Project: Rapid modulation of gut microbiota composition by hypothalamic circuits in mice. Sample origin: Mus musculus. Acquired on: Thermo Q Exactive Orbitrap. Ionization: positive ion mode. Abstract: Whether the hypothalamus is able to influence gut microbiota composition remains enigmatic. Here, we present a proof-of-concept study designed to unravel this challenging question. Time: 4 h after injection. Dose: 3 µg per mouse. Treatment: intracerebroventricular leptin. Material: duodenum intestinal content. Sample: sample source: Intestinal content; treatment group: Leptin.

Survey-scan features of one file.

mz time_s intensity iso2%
179.104 749 1.3e5 -
435.271 749 1.1e5 -
430.302 749 1.0e5 -
100.112 749 9.6e4 -
90.058 749 7.5e4 -
229.118 749 6.7e4 -
110.060 749 6.6e4 -
306.129 749 5.7e4 -
186.981 749 4.8e4 -
302.063 749 4.7e4 -
166.107 749 4.7e4 -
205.118 749 4.1e4 -
99.055 749 3.2e4 -
506.493 749 3.1e4 -
640.439 753 3.7e5 -
204.087 753 1.4e5 -
569.326 753 8.8e4 -
500.355 753 6.3e4 -
132.108 753 5.8e4 -
123.100 753 4.7e4 -
86.024 753 4.7e4 -
401.287 756 4.2e5 -
214.059 756 3.2e5 -
113.071 756 2.3e5 -
594.324 756 8.6e4 -
133.098 756 6.9e4 -
83.040 759 1.8e5 -
388.160 759 3.3e4 -
129.102 762 5.4e5 -
305.145 762 5.8e4 -
268.094 766 1.5e6 -
242.115 766 1.4e6 -
198.053 766 1.1e6 -
62.060 766 8.9e5 -
122.084 766 5.9e5 -
498.340 766 4.9e5 -
67.042 766 4.7e5 -
453.101 766 3.6e5 -
176.113 766 3.5e5 -
122.081 766 3.3e5 -
249.673 766 2.7e5 -
66.034 766 2.6e5 -
248.124 766 2.5e5 -
227.144 766 2.3e5 -
173.021 766 2.0e5 -
177.102 766 1.8e5 -
610.356 766 1.7e5 -
254.019 766 1.2e5 -
195.003 766 1.2e5 -
415.291 766 1.0e5 -
140.011 766 1.0e5 -
475.083 766 8.4e4 -
146.092 766 7.6e4 -
782.568 766 6.3e4 -
475.264 766 6.3e4 -
517.821 766 5.7e4 -
133.074 766 5.6e4 -
602.271 766 4.7e4 -
155.081 766 3.7e4 -
504.317 766 3.7e4 -
405.253 766 3.5e4 -
157.108 766 3.4e4 -
74.060 769 6.3e5 -
260.027 769 3.1e5 -
234.108 769 3.0e5 -
97.089 769 2.0e5 -
83.080 769 2.0e5 -
470.333 769 1.0e5 -
451.266 769 9.4e4 -
278.134 769 8.3e4 -
272.125 769 5.5e4 -
95.057 769 5.2e4 -
458.333 769 3.8e4 -
148.097 772 2.6e5 -
113.107 772 2.4e5 -
276.119 772 1.6e5 -
96.044 772 8.2e4 -
574.094 772 3.5e4 -
353.134 775 1.9e5 -
278.196 775 5.9e4 -
256.175 775 3.7e4 -
218.113 778 9.6e5 -
207.097 778 7.9e5 -
177.087 778 4.9e5 -
114.062 778 4.0e5 -
240.095 778 3.7e5 -
61.040 778 3.0e5 -
252.144 778 1.5e5 -
335.156 778 4.2e4 -
144.138 778 3.2e4 -
242.115 782 1.1e6 -
141.113 782 1.1e6 -
227.125 782 7.7e5 -
133.061 782 7.0e5 -
74.060 782 6.5e5 -
350.734 782 4.2e5 -
700.460 782 2.8e5 -
358.208 782 2.7e5 -
421.255 782 1.1e5 -
655.368 782 8.6e4 -
223.988 782 6.1e4 -
240.925 782 5.2e4 -
271.074 782 4.4e4 -
126.066 782 3.9e4 -
78.046 782 3.7e4 -
152.071 785 6.6e5 -
258.110 785 4.9e5 -
439.266 785 3.0e5 -
517.775 785 1.8e5 -
151.087 785 1.1e5 -
114.100 785 1.1e5 -
136.097 785 9.6e4 -
235.092 785 8.6e4 -
139.050 785 5.3e4 -
376.295 785 3.7e4 -
226.951 785 3.2e4 -
142.948 788 4.0e5 -
107.967 788 2.2e5 -
134.060 788 6.7e4 -
319.161 788 6.0e4 -
145.985 788 5.2e4 -
80.948 788 4.5e4 -
262.907 788 4.4e4 -
121.084 788 3.9e4 -
128.143 788 3.5e4 -
175.954 788 3.2e4 -
137.046 791 1.2e6 -
79.990 791 7.0e5 -
67.042 791 4.6e5 -
204.098 791 2.4e5 -
430.302 791 1.7e5 -
469.277 791 1.3e5 -
266.159 791 1.2e5 -
419.242 791 1.2e5 -
387.271 791 1.2e5 -
282.118 791 8.7e4 -
148.993 791 8.4e4 -
444.317 791 8.3e4 -
164.930 791 6.4e4 -
241.129 791 6.1e4 -
183.975 791 5.9e4 -
234.956 791 5.7e4 -
156.077 791 4.8e4 -
89.071 791 4.7e4 -
180.102 791 4.2e4 -
282.279 791 3.9e4 -
547.324 791 3.8e4 -
118.082 791 3.4e4 -
122.070 791 3.1e4 -
248.124 795 4.1e5 -
373.281 795 3.8e5 -
401.287 795 2.6e5 -
114.034 795 1.4e5 -
329.324 795 6.6e4 -
368.229 795 6.4e4 -
130.123 795 6.1e4 -
158.922 795 5.3e4 -
324.059 795 5.2e4 -
167.013 795 4.1e4 -
158.154 795 3.4e4 -
484.324 798 1.2e5 -
325.133 798 9.1e4 -
110.071 798 6.4e4 -
141.958 798 5.3e4 -
81.049 798 4.0e4 -
81.025 801 6.3e4 -
552.314 804 1.1e5 -
794.298 808 1.1e6 -
137.046 808 8.9e5 -
98.983 808 6.3e5 -
83.063 808 5.7e5 -
67.042 808 5.3e5 -
553.169 808 4.8e5 -
71.072 808 4.7e5 -
83.040 808 2.4e5 -
166.026 808 2.2e5 -
64.777 808 2.0e5 -
131.081 808 1.8e5 -
358.035 808 1.5e5 -
443.588 808 1.4e5 -
98.981 808 1.1e5 -
118.090 808 8.5e4 -
162.058 808 6.7e4 -
71.070 808 6.2e4 -
104.107 811 1.5e6 -
258.088 811 1.2e6 -
371.169 811 4.2e5 -
86.096 811 2.6e5 -
117.066 811 2.2e5 -
166.062 811 2.1e5 -
221.018 811 1.7e5 -
298.064 811 1.3e5 -
106.053 811 1.3e5 -
82.053 811 1.1e5 -
170.117 811 5.4e4 -
65.027 811 3.7e4 -
83.058 814 6.1e5 -
83.063 814 6.0e5 -
108.068 814 5.3e5 -
382.226 814 5.1e5 -
83.081 814 2.8e5 -
60.081 814 2.7e5 -
308.090 814 2.5e5 -
83.064 814 2.3e5 -
591.350 814 1.5e5 -
83.065 814 1.5e5 -
408.643 814 1.1e5 -
187.144 814 9.3e4 -
141.102 814 7.3e4 -
115.073 814 6.8e4 -
81.064 814 6.3e4 -
364.065 814 4.7e4 -
138.103 817 7.4e5 -
83.063 817 5.6e5 -
163.071 817 3.0e5 -
114.070 817 2.8e5 -
368.229 817 2.1e5 -
114.073 817 8.5e4 -
393.250 817 5.8e4 -
110.059 817 4.4e4 -
204.123 817 3.8e4 -
109.076 817 3.5e4 -
269.161 820 1.2e6 -
137.046 820 8.8e5 -
169.097 820 7.2e5 -
387.271 820 6.2e5 -
74.060 820 5.7e5 -
608.089 820 2.6e5 -
625.115 820 2.6e5 -
456.318 820 2.5e5 -
138.058 820 2.3e5 -
124.059 820 9.4e4 -
545.329 820 7.2e4 -
70.065 820 6.8e4 -
141.066 820 6.2e4 -
451.266 820 5.9e4 -
212.139 820 5.1e4 -
365.069 820 4.7e4 -
175.108 820 4.4e4 -
120.048 820 3.9e4 -
144.066 820 3.8e4 -
275.135 824 2.4e5 -
182.092 824 1.7e5 -
430.302 824 8.2e4 -
416.286 824 5.9e4 -
176.103 824 5.3e4 -
89.115 824 3.2e4 -
517.334 827 1.0e5 -
372.224 827 9.9e4 -
283.101 827 7.8e4 -
437.251 830 4.3e5 -
324.059 830 1.0e5 -
114.033 830 9.8e4 -
219.129 830 6.2e4 -
513.339 830 4.2e4 -
114.076 830 3.5e4 -
105.070 830 3.4e4 -
234.956 830 3.3e4 -
72.081 833 3.3e5 -
374.182 833 2.1e5 -
329.193 833 1.3e5 -
474.292 833 8.4e4 -
158.964 833 7.6e4 -
227.925 833 3.1e4 -
154.086 833 3.1e4 -
193.082 836 7.2e5 -
234.108 836 4.8e5 -
190.082 836 1.2e5 -
81.042 836 1.2e5 -
294.129 836 6.3e4 -
164.008 836 5.1e4 -
152.022 836 4.1e4 -
144.081 836 3.8e4 -
151.087 836 3.3e4 -
303.145 840 2.1e5 -
245.186 840 1.7e5 -
345.249 840 1.5e5 -
148.993 840 1.3e5 -
114.072 840 1.2e5 -
106.069 840 6.4e4 -
455.261 840 3.5e4 -
340.198 843 2.0e5 -
425.250 843 1.7e5 -
302.218 843 5.5e4 -
96.057 843 5.4e4 -
411.235 843 5.3e4 -
144.982 846 1.2e6 -
123.055 846 1.0e6 -
141.113 846 8.6e5 -
359.265 846 6.5e5 -
227.125 846 6.1e5 -
74.060 846 5.6e5 -
136.048 846 4.1e5 -
142.026 846 1.7e5 -
181.988 846 1.5e5 -
90.977 846 1.4e5 -
142.948 846 1.4e5 -
209.946 846 1.1e5 -
217.155 846 9.1e4 -
123.941 846 7.5e4 -
199.975 846 7.0e4 -
473.308 846 6.1e4 -
81.025 846 5.4e4 -
175.954 846 4.5e4 -
172.956 846 4.0e4 -
462.274 846 3.9e4 -
194.058 846 3.9e4 -
370.052 846 3.8e4 -
381.247 846 3.8e4 -
213.983 846 3.5e4 -
222.149 846 3.2e4 -
241.002 846 3.2e4 -
456.293 849 1.4e5 -
379.146 849 1.3e5 -
391.237 849 1.2e5 -
243.091 849 7.9e4 -
515.775 849 6.7e4 -
460.313 849 6.5e4 -
404.192 849 3.7e4 -
363.206 853 9.5e4 -
375.260 853 4.6e4 -
423.260 853 4.5e4 -
545.304 856 1.8e5 -
614.387 856 1.7e5 -
301.187 856 1.7e5 -
486.303 856 6.7e4 -
584.089 856 6.3e4 -
569.267 856 5.6e4 -
231.170 856 5.2e4 -
81.049 856 4.1e4 -
532.269 856 4.1e4 -
560.078 856 3.2e4 -
482.272 859 9.2e4 -
430.277 859 6.1e4 -
466.277 859 4.4e4 -
342.156 862 2.5e5 -
373.255 862 2.0e5 -
370.208 862 1.4e5 -
474.304 862 1.3e5 -
80.948 862 6.2e4 -
441.245 862 4.2e4 -
269.161 865 6.6e5 -
340.198 865 4.2e5 -
107.967 865 3.9e5 -
173.078 865 1.7e5 -
533.328 865 1.0e5 -
379.205 865 7.5e4 -
274.212 865 6.5e4 -
446.297 865 4.8e4 -
142.939 865 4.4e4 -
502.497 865 4.0e4 -
80.033 865 3.4e4 -
66.034 869 2.4e5 -
359.240 869 1.9e5 -
60.081 869 1.7e5 -
431.170 869 1.1e5 -
228.128 869 6.0e4 -
146.165 869 4.4e4 -
271.074 869 3.7e4 -
154.097 872 1.2e5 -
607.229 872 1.1e5 -
326.182 872 7.9e4 -
304.032 872 6.0e4 -
184.080 875 8.1e5 -
83.080 875 2.3e5 -
294.254 875 3.8e4 -
115.070 878 1.4e6 -
185.071 878 8.2e5 -
125.000 878 8.0e5 -
222.029 878 6.7e5 -
84.057 878 6.4e5 -
67.042 878 5.1e5 -
572.187 878 3.1e5 -
166.026 878 2.3e5 -
98.984 878 2.2e5 -
302.565 878 2.2e5 -
394.098 878 2.0e5 -
469.663 878 2.0e5 -
561.196 878 1.8e5 -
441.175 878 1.8e5 -
485.632 878 1.5e5 -
132.065 878 1.5e5 -
480.654 878 1.3e5 -
283.998 878 1.2e5 -
91.783 878 1.2e5 -
427.105 878 1.1e5 -
226.012 878 9.8e4 -
231.546 878 8.8e4 -
550.706 878 8.6e4 -
405.092 878 8.6e4 -
140.011 878 8.6e4 -
770.845 878 8.5e4 -
199.001 878 6.5e4 -
80.973 878 6.2e4 -
325.024 878 5.7e4 -
770.884 878 5.2e4 -
155.118 878 4.6e4 -
252.144 878 4.3e4 -
157.097 878 3.9e4 -
389.121 882 1.3e6 -
